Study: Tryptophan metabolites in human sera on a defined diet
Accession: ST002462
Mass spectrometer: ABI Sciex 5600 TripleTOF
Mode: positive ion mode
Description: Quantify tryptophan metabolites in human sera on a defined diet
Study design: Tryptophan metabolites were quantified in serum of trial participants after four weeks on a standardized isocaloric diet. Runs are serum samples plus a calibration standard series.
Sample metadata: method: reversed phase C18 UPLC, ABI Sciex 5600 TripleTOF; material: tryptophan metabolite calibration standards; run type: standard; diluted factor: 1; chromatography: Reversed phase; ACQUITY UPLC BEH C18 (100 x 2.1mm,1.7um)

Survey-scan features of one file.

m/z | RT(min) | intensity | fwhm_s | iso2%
197.174 | 14.18 | 5.0e1 | 14 | -
102.963 | 14.22 | 8.6e1 | 21 | -
285.167 | 14.26 | 1.2e2 | 37 | -
181.141 | 14.26 | 1.1e2 | 25 | -
245.108 | 14.26 | 9.5e1 | 18 | -
200.096 | 14.26 | 8.1e1 | 32 | -
169.106 | 14.30 | 1.2e2 | 14 | -
309.208 | 14.30 | 8.2e1 | 25 | -
183.124 | 14.34 | 1.5e2 | 48 | -
156.136 | 14.34 | 1.4e2 | 108 | -
269.168 | 14.34 | 1.1e2 | 41 | -
240.225 | 14.34 | 1.0e2 | 32 | -
258.133 | 14.34 | 8.6e1 | 14 | -
227.225 | 14.34 | 7.3e1 | 11 | -
242.312 | 14.38 | 1.5e2 | 37 | -
221.211 | 14.38 | 1.1e2 | 30 | -
237.141 | 14.38 | 9.4e1 | 12 | -
209.102 | 14.38 | 9.0e1 | 37 | -
266.206 | 14.38 | 8.4e1 | 11 | -
255.155 | 14.38 | 7.3e1 | 18 | -
233.128 | 14.38 | 6.9e1 | 11 | -
367.345 | 14.41 | 1.7e2 | 16 | -
371.150 | 14.41 | 1.6e2 | 18 | -
338.386 | 14.41 | 1.6e2 | 32 | -
427.303 | 14.41 | 1.5e2 | 9 | -
226.978 | 14.41 | 1.3e2 | 21 | -
306.197 | 14.41 | 1.3e2 | 12 | -
253.210 | 14.41 | 1.3e2 | 32 | -
113.143 | 14.41 | 1.3e2 | 18 | -
281.283 | 14.41 | 1.3e2 | 28 | -
373.320 | 14.41 | 1.2e2 | 14 | -
196.127 | 14.41 | 1.1e2 | 62 | -
185.006 | 14.41 | 9.8e1 | 67 | -
487.426 | 14.41 | 9.3e1 | 21 | -
353.277 | 14.41 | 9.0e1 | 14 | -
187.119 | 14.41 | 8.9e1 | 16 | -
381.241 | 14.41 | 8.6e1 | 14 | -
307.224 | 14.41 | 8.3e1 | 14 | -
229.228 | 14.41 | 8.1e1 | 14 | -
117.081 | 14.41 | 8.0e1 | 23 | -
125.979 | 14.41 | 7.7e1 | 18 | -
457.330 | 14.41 | 7.3e1 | 16 | -
131.131 | 14.41 | 6.5e1 | 21 | -
167.123 | 14.41 | 6.4e1 | 37 | -
269.280 | 14.45 | 2.1e2 | 11 | -
284.328 | 14.45 | 2.0e2 | 14 | -
255.227 | 14.45 | 1.6e2 | 32 | -
167.051 | 14.45 | 1.4e2 | 18 | -
385.237 | 14.45 | 1.3e2 | 18 | -
245.129 | 14.45 | 1.1e2 | 25 | -
262.181 | 14.45 | 1.1e2 | 28 | -
429.379 | 14.45 | 9.8e1 | 14 | -
174.101 | 14.45 | 9.0e1 | 14 | -
209.140 | 14.45 | 8.4e1 | 25 | -
297.167 | 14.45 | 8.0e1 | 16 | -
137.126 | 14.45 | 7.6e1 | 39 | -
326.419 | 14.45 | 7.0e1 | 14 | -
349.281 | 14.45 | 6.1e1 | 16 | -
67.046 | 14.45 | 6.0e1 | 18 | -
263.231 | 14.49 | 8.0e1 | 21 | -
371.363 | 14.53 | 2.0e2 | 41 | -
241.281 | 14.53 | 2.0e2 | 46 | -
311.188 | 14.53 | 1.7e2 | 18 | -
255.262 | 14.53 | 1.4e2 | 46 | -
365.318 | 14.53 | 1.3e2 | 16 | -
234.119 | 14.53 | 1.2e2 | 32 | -
235.232 | 14.53 | 1.1e2 | 21 | -
237.211 | 14.53 | 1.1e2 | 25 | -
215.116 | 14.53 | 1.0e2 | 51 | -
249.210 | 14.53 | 9.6e1 | 16 | -
79.027 | 14.53 | 9.4e1 | 87 | -
151.146 | 14.53 | 9.3e1 | 60 | -
307.264 | 14.53 | 9.3e1 | 18 | -
223.121 | 14.53 | 8.4e1 | 28 | -
130.978 | 14.53 | 7.8e1 | 25 | -
155.124 | 14.53 | 7.7e1 | 44 | -
129.081 | 14.53 | 7.5e1 | 18 | -
116.154 | 14.53 | 6.8e1 | 60 | -
111.128 | 14.53 | 5.3e1 | 14 | -
277.249 | 14.57 | 1.8e2 | 60 | -
261.218 | 14.57 | 7.1e1 | 23 | -
381.198 | 14.57 | 6.0e1 | 14 | -
225.141 | 14.64 | 1.2e2 | 21 | -
139.052 | 14.64 | 9.3e1 | 28 | -
171.163 | 14.64 | 7.5e1 | 32 | -
395.272 | 14.68 | 1.3e2 | 14 | -
194.139 | 14.68 | 1.1e2 | 18 | -
81.056 | 14.68 | 8.6e1 | 28 | -
52.008 | 14.68 | 7.2e1 | 18 | -
144.080 | 14.68 | 5.9e1 | 30 | -
107.095 | 14.68 | 5.2e1 | 23 | -
151.090 | 14.68 | 4.6e1 | 18 | -
70.996 | 14.72 | 1.9e2 | 11 | -
191.126 | 14.72 | 1.7e2 | 21 | -
111.091 | 14.72 | 9.9e1 | 60 | -
207.196 | 14.72 | 6.5e1 | 32 | -
311.220 | 14.76 | 2.3e2 | 7 | -
293.243 | 14.76 | 1.6e2 | 18 | -
355.156 | 14.76 | 1.5e2 | 28 | -
123.066 | 14.76 | 1.4e2 | 34 | -
279.264 | 14.76 | 1.3e2 | 32 | -
207.160 | 14.76 | 9.4e1 | 64 | -
95.058 | 14.76 | 7.0e1 | 18 | -
227.153 | 14.76 | 6.6e1 | 21 | -
181.105 | 14.84 | 1.2e2 | 53 | -
403.144 | 14.84 | 6.4e1 | 37 | -
119.097 | 14.84 | 4.9e1 | 21 | -
251.156 | 14.87 | 1.7e2 | 34 | -
177.112 | 14.87 | 9.1e1 | 18 | -
133.943 | 14.87 | 9.0e1 | 14 | -
301.113 | 14.87 | 8.7e1 | 37 | -
332.157 | 14.87 | 7.0e1 | 25 | -
110.019 | 14.87 | 6.9e1 | 23 | -
133.041 | 14.87 | 6.8e1 | 32 | -
213.174 | 14.87 | 5.6e1 | 14 | -
122.091 | 14.87 | 5.6e1 | 18 | -
140.001 | 14.91 | 1.9e2 | 57 | -
125.105 | 14.91 | 1.9e2 | 16 | -
300.184 | 14.91 | 1.8e2 | 25 | -
297.279 | 14.91 | 1.8e2 | 39 | -
211.133 | 14.91 | 1.7e2 | 14 | -
187.080 | 14.91 | 1.6e2 | 21 | -
92.044 | 14.91 | 1.6e2 | 57 | -
94.073 | 14.91 | 1.4e2 | 28 | -
394.352 | 14.91 | 1.1e2 | 23 | -
97.073 | 14.91 | 8.9e1 | 34 | -
105.963 | 14.91 | 8.7e1 | 32 | -
253.136 | 14.91 | 8.6e1 | 44 | -
57.056 | 14.91 | 8.4e1 | 28 | -
175.059 | 14.91 | 8.1e1 | 21 | -
186.242 | 14.91 | 7.1e1 | 83 | -
251.194 | 14.91 | 6.5e1 | 28 | -
57.938 | 14.91 | 6.4e1 | 18 | -
100.085 | 14.91 | 5.4e1 | 39 | -
86.103 | 14.91 | 4.8e1 | 16 | -
237.138 | 14.95 | 2.3e2 | 18 | -
101.972 | 14.95 | 2.3e2 | 11 | -
164.161 | 14.95 | 2.3e2 | 37 | -
241.138 | 14.95 | 2.3e2 | 14 | -
118.097 | 14.95 | 2.2e2 | 11 | -
255.152 | 14.95 | 2.1e2 | 18 | -
185.135 | 14.95 | 1.9e2 | 28 | -
383.344 | 14.95 | 1.9e2 | 23 | -
133.114 | 14.95 | 1.8e2 | 18 | -
267.153 | 14.95 | 1.7e2 | 46 | -
132.080 | 14.95 | 1.5e2 | 9 | -
200.099 | 14.95 | 1.4e2 | 9 | -
167.053 | 14.95 | 1.3e2 | 9 | -
350.232 | 14.95 | 1.3e2 | 21 | -
88.119 | 14.95 | 1.1e2 | 51 | -
138.141 | 14.95 | 1.0e2 | 16 | -
135.093 | 14.95 | 1.0e2 | 30 | -
95.094 | 14.95 | 1.0e2 | 44 | -
127.973 | 14.95 | 9.0e1 | 34 | -
81.076 | 14.95 | 6.9e1 | 25 | -
56.968 | 14.95 | 6.0e1 | 64 | -
107.059 | 14.99 | 1.5e2 | 16 | -
268.137 | 14.99 | 1.0e2 | 32 | -
59.053 | 14.99 | 4.1e1 | 16 | -
343.174 | 15.07 | 8.9e1 | 14 | -
350.299 | 15.07 | 8.4e1 | 25 | -
240.223 | 15.10 | 8.2e1 | 18 | -
121.074 | 15.10 | 7.3e1 | 12 | -
341.137 | 15.14 | 1.9e2 | 46 | -
293.176 | 15.14 | 1.3e2 | 18 | -
196.126 | 15.14 | 9.1e1 | 18 | -
253.248 | 15.14 | 8.0e1 | 25 | -
183.096 | 15.14 | 7.7e1 | 18 | -
283.147 | 15.14 | 7.0e1 | 12 | -
135.057 | 15.14 | 5.2e1 | 16 | -
144.080 | 15.18 | 1.1e2 | 23 | -
125.979 | 15.18 | 1.1e2 | 14 | -
161.030 | 15.18 | 9.9e1 | 25 | -
117.946 | 15.18 | 5.2e1 | 25 | -
135.131 | 15.18 | 5.1e1 | 16 | -
419.331 | 15.22 | 1.8e2 | 9 | -
247.271 | 15.22 | 1.5e2 | 14 | -
341.349 | 15.22 | 1.4e2 | 21 | -
153.142 | 15.22 | 1.1e2 | 14 | -
253.139 | 15.22 | 1.0e2 | 18 | -
285.166 | 15.22 | 9.9e1 | 44 | -
351.347 | 15.22 | 9.2e1 | 37 | -
461.394 | 15.22 | 9.0e1 | 16 | -
327.218 | 15.22 | 9.0e1 | 16 | -
427.295 | 15.22 | 8.9e1 | 23 | -
125.105 | 15.22 | 8.8e1 | 16 | -
329.198 | 15.22 | 8.7e1 | 44 | -
109.094 | 15.22 | 8.7e1 | 18 | -
121.978 | 15.22 | 8.1e1 | 11 | -
102.963 | 15.22 | 7.3e1 | 32 | -
67.046 | 15.22 | 7.0e1 | 48 | -
229.170 | 15.22 | 6.9e1 | 18 | -
249.212 | 15.22 | 6.8e1 | 37 | -
214.115 | 15.22 | 6.8e1 | 25 | -
169.138 | 15.22 | 6.6e1 | 21 | -
183.123 | 15.22 | 6.2e1 | 14 | -
66.038 | 15.22 | 5.4e1 | 44 | -
269.279 | 15.22 | 5.0e1 | 32 | -
74.102 | 15.22 | 4.4e1 | 32 | -
327.118 | 15.26 | 2.2e2 | 23 | -
